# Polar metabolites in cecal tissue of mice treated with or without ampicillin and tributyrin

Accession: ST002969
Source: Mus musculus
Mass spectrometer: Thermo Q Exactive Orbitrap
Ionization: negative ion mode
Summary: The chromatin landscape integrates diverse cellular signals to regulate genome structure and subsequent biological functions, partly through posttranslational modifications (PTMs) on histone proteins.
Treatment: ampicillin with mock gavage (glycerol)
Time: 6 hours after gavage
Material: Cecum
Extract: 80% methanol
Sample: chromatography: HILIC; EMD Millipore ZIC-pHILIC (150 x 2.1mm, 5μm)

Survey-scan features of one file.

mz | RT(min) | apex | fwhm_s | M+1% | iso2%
533.136 | 13.79 | 7.7e4 | 15 | 21 | -
521.173 | 13.79 | 5.6e4 | 11 | 21 | 4
377.085 | 13.82 | 3.7e5 | 13 | 17 | 31
236.077 | 13.82 | 3.0e5 | 11 | - | -
208.934 | 13.82 | 2.1e5 | 15 | - | -
181.966 | 13.82 | 1.6e5 | 10 | - | -
132.868 | 13.82 | 1.6e5 | 31 | - | -
283.030 | 13.82 | 1.5e5 | 13 | - | -
168.018 | 13.82 | 1.1e5 | 15 | - | -
210.931 | 13.82 | 8.4e4 | 13 | - | -
214.996 | 13.82 | 6.3e4 | 19 | - | -
377.059 | 13.82 | 5.6e4 | 15 | - | -
321.095 | 13.82 | 5.1e4 | 11 | - | -
245.007 | 13.82 | 4.0e4 | 15 | - | -
244.023 | 13.82 | 4.0e4 | 15 | - | -
140.986 | 13.82 | 3.5e4 | 42 | - | -
529.158 | 13.82 | 4.1e4 | 17 | - | -
162.839 | 13.85 | 3.4e5 | 25 | 7 | 31
112.988 | 13.85 | 2.2e5 | 11 | - | -
161.009 | 13.85 | 1.7e5 | 15 | - | -
228.009 | 13.85 | 1.6e5 | 19 | - | -
82.972 | 13.85 | 1.5e5 | 19 | - | -
189.004 | 13.85 | 1.4e5 | 17 | - | -
115.004 | 13.85 | 1.2e5 | 25 | - | -
136.892 | 13.85 | 1.1e5 | 27 | - | -
387.114 | 13.85 | 9.1e4 | 19 | 25 | -
145.052 | 13.85 | 8.5e4 | 6 | - | -
205.052 | 13.85 | 8.2e4 | 11 | - | -
286.978 | 13.85 | 8.1e4 | 13 | - | -
183.963 | 13.85 | 6.1e4 | 8 | - | -
312.908 | 13.85 | 3.8e4 | 10 | - | -
88.988 | 13.85 | 3.5e4 | 15 | - | -
558.991 | 13.86 | 5.0e4 | 8 | - | -
543.018 | 13.86 | 4.6e4 | 8 | - | -
541.122 | 13.86 | 4.3e4 | 15 | 23 | -
449.107 | 13.86 | 4.3e4 | 15 | - | -
580.971 | 13.86 | 3.7e4 | 8 | - | -
461.073 | 13.86 | 3.6e4 | 15 | 24 | -
134.895 | 13.88 | 3.7e5 | 27 | - | -
80.975 | 13.88 | 2.8e5 | 21 | - | -
271.004 | 13.88 | 2.5e5 | 11 | - | -
229.997 | 13.88 | 1.9e5 | 17 | 20 | -
125.001 | 13.88 | 1.8e5 | 17 | - | -
83.014 | 13.88 | 1.7e5 | 19 | - | -
78.959 | 13.88 | 1.1e5 | 21 | - | -
158.082 | 13.88 | 7.0e4 | 10 | - | -
73.029 | 13.88 | 6.7e4 | 76 | - | -
92.025 | 13.88 | 5.3e4 | 11 | - | -
138.987 | 13.88 | 3.6e4 | 10 | - | -
242.103 | 13.88 | 3.5e4 | 15 | - | -
282.033 | 13.88 | 3.4e4 | 8 | - | -
392.105 | 13.88 | 3.3e4 | 8 | - | -
445.107 | 13.89 | 2.6e5 | 11 | 15 | 9
521.034 | 13.89 | 1.8e5 | 10 | - | -
537.008 | 13.89 | 8.8e4 | 10 | 9 | 25
646.050 | 13.89 | 8.4e4 | 10 | 17 | 21
662.022 | 13.89 | 4.1e4 | 10 | 16 | 27
152.872 | 13.91 | 1.6e5 | 17 | - | -
281.088 | 13.91 | 1.3e5 | 11 | - | -
154.869 | 13.91 | 1.1e5 | 19 | - | -
134.865 | 13.91 | 1.0e5 | 27 | - | -
341.109 | 13.91 | 5.7e4 | 17 | - | -
144.006 | 13.91 | 4.5e4 | 15 | - | -
159.066 | 13.91 | 4.3e4 | 13 | - | -
250.093 | 13.91 | 4.1e4 | 11 | - | -
313.056 | 13.91 | 4.0e4 | 10 | - | -
180.991 | 13.91 | 3.5e4 | 10 | - | -
327.086 | 13.91 | 3.5e4 | 13 | - | -
149.994 | 13.91 | 3.4e4 | 72 | - | -
771.063 | 13.92 | 1.2e5 | 10 | 20 | 32
787.036 | 13.92 | 5.5e4 | 10 | 18 | 37
305.045 | 13.95 | 3.0e5 | 23 | 10 | -
294.993 | 13.95 | 2.0e5 | 19 | - | -
290.088 | 13.95 | 5.4e4 | 11 | - | -
293.997 | 13.95 | 3.9e4 | 10 | - | -
135.895 | 13.95 | 3.8e4 | 27 | - | -
88.012 | 13.95 | 3.3e4 | 13 | - | -
555.137 | 13.95 | 5.9e4 | 15 | 21 | -
584.113 | 13.95 | 3.4e4 | 15 | - | -
401.130 | 13.98 | 1.5e5 | 15 | - | -
355.124 | 13.98 | 3.7e4 | 11 | - | -
468.140 | 13.98 | 8.8e4 | 17 | 19 | 4
811.589 | 13.98 | 4.2e4 | 21 | 73 | 25
201.802 | 14.01 | 2.6e5 | 8 | - | -
193.815 | 14.01 | 1.1e5 | 6 | - | -
177.845 | 14.01 | 9.9e4 | 6 | - | -
255.822 | 14.01 | 6.1e4 | 8 | - | -
257.819 | 14.01 | 4.9e4 | 9 | - | -
124.051 | 14.04 | 1.9e5 | 11 | - | -
166.029 | 14.04 | 5.2e4 | 8 | - | -
63.962 | 14.04 | 5.1e4 | 9 | - | -
99.020 | 14.04 | 4.9e4 | 8 | - | -
123.962 | 14.07 | 2.6e5 | 17 | - | -
81.953 | 14.07 | 8.8e4 | 19 | - | -
106.981 | 14.07 | 7.6e4 | 17 | - | -
147.066 | 14.07 | 6.5e4 | 15 | - | -
433.113 | 14.07 | 6.3e4 | 15 | - | -
124.186 | 14.07 | 5.3e4 | 15 | - | -
668.056 | 14.08 | 6.7e4 | 13 | 17 | 23
874.597 | 14.08 | 4.6e4 | 21 | 67 | -
111.947 | 14.10 | 8.8e4 | 17 | - | -
348.087 | 14.10 | 7.1e4 | 13 | - | -
572.080 | 14.11 | 2.2e5 | 15 | 18 | 4
543.041 | 14.11 | 1.1e5 | 13 | 14 | 17
793.071 | 14.11 | 6.7e4 | 13 | 24 | 27
559.169 | 14.11 | 3.4e4 | 13 | 19 | -
127.051 | 14.14 | 3.6e5 | 21 | - | -
288.120 | 14.14 | 3.3e5 | 17 | 18 | -
90.028 | 14.14 | 3.1e5 | 284 | - | -
124.053 | 14.14 | 2.5e5 | 11 | - | -
146.059 | 14.14 | 8.1e4 | 13 | - | -
92.007 | 14.14 | 5.6e4 | 78 | - | -
250.020 | 14.14 | 5.3e4 | 9 | - | -
80.965 | 14.14 | 3.5e4 | 13 | - | -
875.097 | 14.14 | 1.3e5 | 27 | - | -
123.828 | 14.17 | 5.7e4 | 13 | - | -
123.917 | 14.17 | 5.4e4 | 8 | - | -
159.066 | 14.17 | 4.5e4 | 36 | - | -
143.035 | 14.17 | 4.5e4 | 44 | - | -
399.095 | 14.17 | 4.3e4 | 9 | - | -
123.902 | 14.20 | 1.4e5 | 236 | - | -
413.134 | 14.20 | 5.9e4 | 11 | - | -
154.087 | 14.20 | 5.7e4 | 87 | - | -
166.029 | 14.20 | 4.8e4 | 9 | - | -
144.067 | 14.20 | 3.5e4 | 118 | - | -
221.047 | 14.23 | 7.2e4 | 15 | - | -
168.067 | 14.23 | 3.9e4 | 13 | - | -
211.001 | 14.26 | 1.2e5 | 15 | - | -
125.900 | 14.26 | 4.2e4 | 10 | - | -
148.044 | 14.26 | 4.1e4 | 10 | - | -
103.999 | 14.29 | 1.9e5 | 82 | - | -
771.063 | 14.30 | 1.1e5 | 11 | 22 | 33
787.037 | 14.30 | 5.1e4 | 11 | 24 | 35
662.023 | 14.30 | 3.4e4 | 11 | 18 | 33
316.034 | 14.33 | 1.9e5 | 19 | - | -
254.034 | 14.33 | 7.1e4 | 36 | - | -
138.987 | 14.33 | 6.6e4 | 13 | - | -
298.023 | 14.33 | 4.4e4 | 13 | - | -
114.056 | 14.33 | 3.4e4 | 33 | - | -
521.034 | 14.33 | 1.6e5 | 10 | 12 | 16
646.050 | 14.33 | 8.1e4 | 11 | 15 | 22
537.008 | 14.33 | 7.8e4 | 13 | 13 | 24
286.978 | 14.36 | 9.4e4 | 13 | - | -
314.019 | 14.36 | 5.3e4 | 15 | - | -
275.088 | 14.36 | 4.8e4 | 12 | - | -
146.018 | 14.36 | 4.1e4 | 21 | - | -
558.991 | 14.36 | 4.6e4 | 10 | 12 | 25
543.018 | 14.36 | 4.4e4 | 10 | - | -
464.108 | 14.36 | 3.6e4 | 15 | 12 | -
271.004 | 14.39 | 2.9e5 | 13 | 5 | 10
327.087 | 14.39 | 2.1e5 | 13 | 12 | -
196.000 | 14.39 | 1.5e5 | 23 | 10 | -
269.014 | 14.39 | 1.3e5 | 13 | - | -
132.057 | 14.39 | 8.9e4 | 10 | - | -
226.012 | 14.39 | 5.9e4 | 12 | - | -
148.052 | 14.39 | 5.2e4 | 6 | - | -
90.010 | 14.39 | 4.3e4 | 36 | - | -
122.036 | 14.39 | 4.3e4 | 8 | - | -
231.931 | 14.39 | 4.1e4 | 13 | - | -
389.072 | 14.39 | 3.7e4 | 21 | - | -
184.061 | 14.39 | 3.7e4 | 27 | - | -
82.030 | 14.39 | 3.4e4 | 32 | - | -
142.999 | 14.42 | 2.8e5 | 19 | 6 | -
117.019 | 14.42 | 2.8e5 | 42 | - | -
254.015 | 14.42 | 1.5e5 | 15 | - | -
73.004 | 14.42 | 1.2e5 | 10 | - | -
205.072 | 14.42 | 1.1e5 | 23 | 13 | -
191.995 | 14.42 | 1.1e5 | 32 | - | -
95.025 | 14.42 | 8.1e4 | 23 | - | -
206.031 | 14.42 | 7.4e4 | 36 | - | -
231.098 | 14.42 | 7.1e4 | 14 | - | -
140.072 | 14.42 | 6.9e4 | 23 | - | -
94.981 | 14.42 | 6.5e4 | 32 | - | -
264.109 | 14.42 | 6.1e4 | 14 | - | -
245.078 | 14.42 | 6.0e4 | 12 | - | -
133.014 | 14.42 | 5.3e4 | 40 | - | -
170.021 | 14.42 | 4.8e4 | 17 | - | -
238.128 | 14.42 | 4.2e4 | 21 | - | -
137.036 | 14.42 | 3.9e4 | 34 | - | -
134.036 | 14.42 | 3.7e4 | 25 | - | -
525.035 | 14.43 | 2.3e5 | 17 | 21 | 4
144.006 | 14.45 | 9.8e4 | 21 | - | -
278.043 | 14.45 | 7.3e4 | 12 | - | -
138.987 | 14.45 | 7.0e4 | 10 | - | -
103.004 | 14.45 | 5.7e4 | 57 | - | -
86.025 | 14.45 | 5.5e4 | 21 | - | -
236.005 | 14.45 | 5.2e4 | 15 | - | -
323.073 | 14.45 | 4.9e4 | 10 | - | -
125.900 | 14.45 | 4.4e4 | 21 | - | -
262.013 | 14.45 | 3.9e4 | 12 | - | -
143.071 | 14.45 | 3.4e4 | 30 | - | -
59.014 | 14.49 | 2.3e5 | 14 | - | -
121.030 | 14.49 | 2.1e5 | 95 | - | -
119.035 | 14.49 | 1.7e5 | 87 | - | -
114.020 | 14.49 | 1.6e5 | 15 | - | -
60.009 | 14.49 | 1.4e5 | 197 | - | -
199.034 | 14.49 | 8.8e4 | 12 | - | -
179.997 | 14.49 | 6.7e4 | 27 | - | -
239.140 | 14.49 | 6.3e4 | 46 | - | -
170.997 | 14.49 | 5.9e4 | 38 | - | -
